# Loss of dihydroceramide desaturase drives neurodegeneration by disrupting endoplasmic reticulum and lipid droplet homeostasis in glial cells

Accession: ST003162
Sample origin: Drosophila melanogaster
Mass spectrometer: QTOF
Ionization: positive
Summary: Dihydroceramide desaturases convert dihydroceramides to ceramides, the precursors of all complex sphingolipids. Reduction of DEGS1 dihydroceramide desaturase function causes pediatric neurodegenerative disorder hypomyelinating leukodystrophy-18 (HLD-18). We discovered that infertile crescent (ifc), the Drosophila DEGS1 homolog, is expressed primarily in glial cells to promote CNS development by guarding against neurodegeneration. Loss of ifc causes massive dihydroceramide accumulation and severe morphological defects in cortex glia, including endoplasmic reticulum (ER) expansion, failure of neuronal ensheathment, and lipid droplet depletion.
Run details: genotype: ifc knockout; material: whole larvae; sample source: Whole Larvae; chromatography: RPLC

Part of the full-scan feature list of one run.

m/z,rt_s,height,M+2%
241.222,115,2.0e3,-
488.301,115,1.9e3,-
274.182,115,1.9e3,-
217.999,115,2.3e3,-
335.218,116,2.2e3,-
1118.157,116,1.9e3,-
173.081,116,1.8e3,-
137.045,116,2.4e3,-
324.229,116,2.2e3,-
84.959,116,1.8e3,-
117.146,117,8.6e3,-
220.935,117,3.7e3,-
508.003,117,1.7e3,-
115.085,117,1.5e3,-
189.113,117,1.4e3,-
440.322,117,6.7e3,-
100.112,117,4.5e3,-
330.264,117,2.8e3,-
163.116,117,1.7e3,-
368.264,118,4.5e3,-
131.069,118,2.1e3,-
373.221,118,1.9e3,-
142.118,118,1.8e3,-
374.184,118,1.6e3,-
541.068,118,1.4e3,-
228.196,118,3.4e3,-
225.209,118,2.7e3,-
1162.309,118,2.4e3,-
447.290,118,2.0e3,-
323.243,118,2.0e3,-
101.070,118,1.7e3,-
358.210,118,1.6e3,-
239.225,119,5.7e3,-
103.955,119,5.2e3,-
456.331,119,5.0e3,-
517.362,119,3.8e3,-
163.075,119,2.9e3,-
261.110,119,2.8e3,-
105.954,119,2.4e3,-
425.311,119,2.1e3,-
277.084,119,2.1e3,-
463.267,119,1.6e3,-
340.269,119,4.9e3,-
127.073,119,2.8e3,-
232.226,119,2.3e3,-
1016.689,119,2.1e3,-
122.054,119,1.7e3,-
158.961,120,4.4e3,-
155.129,120,3.6e3,-
279.217,120,2.2e3,-
137.053,120,2.7e3,-
343.264,121,1.1e4,-
142.113,121,1.7e3,-
150.111,121,6.6e3,-
188.171,121,3.7e3,-
93.066,121,3.5e3,-
170.087,121,3.1e3,-
97.071,121,2.3e3,-
79.050,121,1.7e3,-
131.049,121,1.6e3,-
301.195,121,1.5e3,-
409.159,122,9.7e3,-
542.247,122,5.9e3,-
476.226,122,3.8e3,-
117.069,122,2.6e3,-
281.098,122,2.6e3,-
527.283,122,2.5e3,-
137.045,122,2.4e3,-
91.051,122,2.4e3,-
132.097,122,2.4e3,-
369.166,122,2.1e3,-
811.307,122,2.0e3,-
517.267,122,1.9e3,-
122.092,122,1.8e3,-
101.068,122,1.7e3,-
129.050,122,1.6e3,-
479.309,122,1.6e3,-
280.259,122,1.5e3,-
519.271,122,1.4e3,-
176.121,122,4.3e3,-
330.260,122,3.9e3,-
85.025,122,3.2e3,-
533.247,122,3.0e3,-
126.087,122,2.3e3,-
274.270,122,2.2e3,-
136.070,122,2.0e3,-
309.165,122,1.9e3,-
144.101,122,1.9e3,-
191.150,122,1.6e3,-
501.291,122,1.4e3,-
366.194,122,1.4e3,-
155.125,123,2.8e3,-
127.069,123,2.5e3,-
111.051,123,2.0e3,-
434.853,123,1.8e3,-
280.093,123,1.8e3,-
518.276,123,1.7e3,-
1257.752,123,1.4e3,-
279.091,123,5.3e3,-
380.212,123,2.7e3,-
88.082,123,1.5e3,-
204.123,124,7.1e3,-
113.059,124,5.0e3,-
1016.421,124,1.7e3,-
124.083,124,1.5e3,-
93.043,124,5.1e3,-
95.059,124,5.1e3,-
170.092,124,2.8e3,-
221.074,124,2.8e3,-
1016.508,124,2.6e3,-
442.349,124,2.5e3,-
126.093,124,1.7e3,-
1117.959,124,1.6e3,-
123.051,124,1.4e3,-
498.363,125,7.7e3,-
111.073,125,6.1e3,-
196.097,125,2.9e3,-
118.086,125,2.2e3,-
1118.258,125,2.1e3,-
380.256,125,1.7e3,-
217.998,125,1.7e3,-
100.076,125,2.3e3,-
158.088,125,1.7e3,-
426.306,126,3.5e3,-
132.102,126,2.1e3,-
1162.185,126,1.7e3,-
416.337,126,3.1e3,-
235.190,126,2.5e3,-
374.290,127,6.1e3,-
1016.778,127,2.0e3,-
1118.358,127,1.8e3,-
502.317,127,1.5e3,-
516.332,127,2.3e3,-
432.234,127,1.9e3,-
217.129,128,9.8e3,-
415.212,128,3.9e3,-
398.311,128,3.6e3,-
453.167,128,1.9e3,-
149.023,128,1.5e3,-
258.110,128,1.9e3,-
133.098,128,1.5e3,-
291.217,129,1.5e3,-
225.113,129,1.6e3,-
218.135,130,1.5e3,-
357.286,130,8.6e3,-
274.274,130,6.7e3,-
498.805,130,2.7e3,-
369.257,130,1.5e3,-
212.056,130,1.5e3,-
326.210,131,2.9e3,-
111.055,131,2.1e3,-
996.600,131,1.5e3,-
191.164,131,3.3e3,-
376.260,131,2.1e3,-
236.908,131,1.8e3,-
458.347,132,3.3e3,-
59.049,132,2.3e3,-
228.267,132,5.9e3,-
632.415,132,5.1e3,-
582.246,132,4.2e3,-
1016.417,133,2.0e3,-
275.185,133,1.7e3,-
581.239,133,1.6e3,-
210.222,133,3.4e3,-
556.406,134,5.5e3,-
198.222,134,3.8e3,-
88.086,134,2.3e3,-
95.085,134,1.8e3,-
976.304,134,1.8e3,-
359.219,134,1.6e3,-
305.196,134,1.5e3,-
356.281,135,2.9e3,-
322.222,135,2.7e3,-
388.269,135,4.6e3,-
345.203,135,2.7e3,-
230.247,135,1.7e3,-
374.253,135,1.7e3,-
55.018,135,1.6e3,-
229.146,135,1.4e3,-
339.121,136,8.3e3,13
558.421,136,8.3e3,10
246.153,136,8.2e3,-
512.344,136,5.8e3,-
402.285,136,3.4e3,-
484.347,136,2.3e3,-
214.925,136,1.7e3,-
85.028,137,3.1e3,-
660.447,137,2.2e3,-
244.228,137,1.5e3,-
440.277,137,1.4e3,-
293.232,138,4.2e3,-
285.206,138,3.3e3,-
131.053,138,2.3e3,-
91.054,138,2.1e3,-
459.249,138,1.0e4,8
328.212,138,9.4e3,-
135.082,138,3.7e3,-
281.139,138,3.3e3,-
456.353,138,2.8e3,-
310.258,138,2.4e3,-
255.157,138,1.6e3,-
488.301,139,9.8e3,12
530.275,139,5.5e3,20
350.195,139,2.6e3,-
366.168,139,2.5e3,-
429.332,139,1.6e3,-
473.265,139,8.6e3,-
119.086,139,6.5e3,-
474.279,139,4.3e3,-
182.081,139,2.4e3,-
1016.599,139,2.3e3,-
437.194,140,2.8e3,-
239.225,140,6.8e3,-
369.281,140,1.8e3,-
270.316,141,3.1e3,-
440.862,141,1.4e3,-
343.296,141,8.7e3,-
301.286,141,4.8e3,-
240.232,141,3.8e3,-
102.055,142,2.8e3,-
241.222,142,2.7e3,-
101.071,142,2.5e3,-
111.089,142,2.3e3,-
242.917,142,1.7e3,-
148.061,142,1.6e3,-
165.055,142,1.6e3,-
225.202,142,5.4e3,-
1016.960,142,1.6e3,-
290.269,143,2.7e3,-
386.290,143,2.2e3,-
158.961,145,6.2e3,-
440.278,146,1.9e3,-
408.224,146,1.4e3,-
614.447,146,4.9e3,-
194.118,146,2.6e3,-
727.511,146,2.0e3,-
272.259,147,4.7e3,-
249.206,147,2.4e3,-
217.171,148,2.2e3,-
329.242,148,1.7e3,-
616.462,148,7.1e3,11
368.280,148,5.4e3,-
329.243,148,1.6e3,-
542.390,149,1.5e3,-
288.290,150,4.9e3,-
355.258,150,2.5e3,-
311.222,150,3.5e3,-
584.186,151,1.8e3,-
445.246,151,3.2e3,-
81.045,151,3.0e3,-
502.257,151,3.0e3,-
318.254,152,7.0e3,-
82.053,152,5.5e3,-
431.231,152,3.7e3,-
490.336,152,1.4e3,-
402.216,152,1.0e4,-
387.194,152,9.0e3,-
727.511,152,6.6e3,17
474.297,152,4.8e3,11
422.313,152,4.3e3,-
426.181,152,4.3e3,45
404.221,152,3.1e3,-
562.204,152,3.0e3,-
789.434,152,2.8e3,53
88.040,152,2.2e3,-
465.379,152,2.2e3,-
360.175,152,1.9e3,-
749.493,152,1.4e3,-
338.194,153,6.8e3,-
346.249,153,6.4e3,-
778.464,153,6.2e3,15
368.297,153,5.2e3,-
172.170,153,2.8e3,-
298.200,153,2.3e3,-
646.444,153,1.4e3,-
134.045,153,7.8e3,-
432.238,153,4.0e3,-
674.463,153,3.3e3,-
354.168,153,3.3e3,-
292.276,153,2.1e3,-
514.395,153,1.9e3,-
277.240,153,1.8e3,-
453.168,154,4.2e3,-
459.249,154,3.5e3,-
473.265,154,3.3e3,-
530.275,154,2.9e3,-
1118.056,154,2.5e3,-
536.139,154,1.7e3,-
516.332,154,8.1e3,-
230.248,154,2.6e3,-
577.277,154,2.5e3,-
119.086,154,2.5e3,-
437.194,154,2.0e3,-
595.288,155,5.1e3,-
242.248,155,4.9e3,-
335.258,155,4.7e3,-
502.317,155,4.1e3,-
354.228,155,2.9e3,-
617.270,155,1.7e3,-
454.171,155,1.4e3,-
500.345,156,1.9e3,-
260.168,158,1.5e3,-
514.360,159,9.4e3,-
616.824,159,1.4e3,-
299.221,160,1.6e3,-
136.075,161,1.7e3,-
330.228,161,9.3e3,-
352.210,161,3.2e3,-
101.071,161,2.6e3,-
111.090,161,2.2e3,-
141.092,161,1.5e3,-
113.061,162,3.1e3,-
368.184,162,2.6e3,-
500.379,162,1.8e3,-
374.264,162,1.4e3,-
431.348,162,2.0e3,-
672.489,163,3.8e3,-
137.046,163,1.7e3,-
674.504,164,5.1e3,-
331.219,164,4.3e3,-
595.288,164,3.6e3,-
577.277,164,5.8e3,12
978.321,164,3.7e3,22
617.270,164,1.6e3,-
377.241,165,3.4e3,-
640.393,165,2.3e3,-
399.298,165,1.6e3,-
355.258,165,6.9e3,-
225.209,165,3.4e3,-
393.215,165,2.8e3,-
442.362,165,1.6e3,-
456.377,166,4.1e3,-
182.082,166,2.4e3,-
131.053,166,2.0e3,-
495.317,166,1.7e3,-
466.294,166,1.0e4,-
144.982,166,1.7e3,-
444.367,167,1.7e3,-
266.244,167,1.5e3,-
396.311,168,5.8e3,-
412.327,168,1.6e3,-
227.206,168,1.5e3,-
527.262,168,1.5e3,-
239.225,169,7.5e3,-
473.395,169,2.0e3,-
402.321,169,1.5e3,-
572.437,169,2.0e3,-
454.293,169,1.8e3,-
103.955,170,9.9e3,-
105.034,170,2.6e3,-
241.222,170,2.6e3,-
267.159,170,7.6e3,-
470.305,170,3.0e3,-
364.211,170,2.8e3,-
513.376,170,1.7e3,-
284.186,170,1.5e3,-
149.060,171,5.8e3,-
176.122,171,2.0e3,-
504.353,171,1.8e3,-
553.278,171,3.3e3,-
571.288,171,3.3e3,-
426.342,171,2.9e3,-
77.038,171,1.9e3,-
397.379,171,1.8e3,-
1016.509,171,1.7e3,-
311.258,172,4.4e3,-
492.282,172,3.7e3,-
456.379,172,2.4e3,-
227.249,172,1.7e3,-
442.362,173,1.9e3,-
428.348,173,1.4e3,-
355.257,173,5.4e3,-
393.216,173,1.7e3,-
343.256,173,1.6e3,-
363.226,173,1.5e3,-
369.258,174,3.1e3,-
540.376,174,2.1e3,-
341.241,174,3.3e3,-
201.102,175,1.6e3,-
354.285,176,5.3e3,-
1004.336,176,1.9e3,-
354.242,176,1.9e3,-
384.311,176,5.6e3,-
302.305,176,1.7e3,-
386.265,177,5.1e3,-
705.430,178,3.8e3,-
97.076,178,2.8e3,-
88.040,178,2.2e3,-
712.447,178,1.7e3,-
324.218,178,1.7e3,-
134.045,178,6.5e3,-
457.292,178,3.3e3,-
540.169,178,1.5e3,-
738.118,178,1.4e3,-
368.184,179,2.1e3,-
719.445,179,4.8e3,14
352.210,179,4.6e3,-
562.153,179,1.8e3,-
492.284,180,4.1e3,-
209.190,180,3.7e3,-
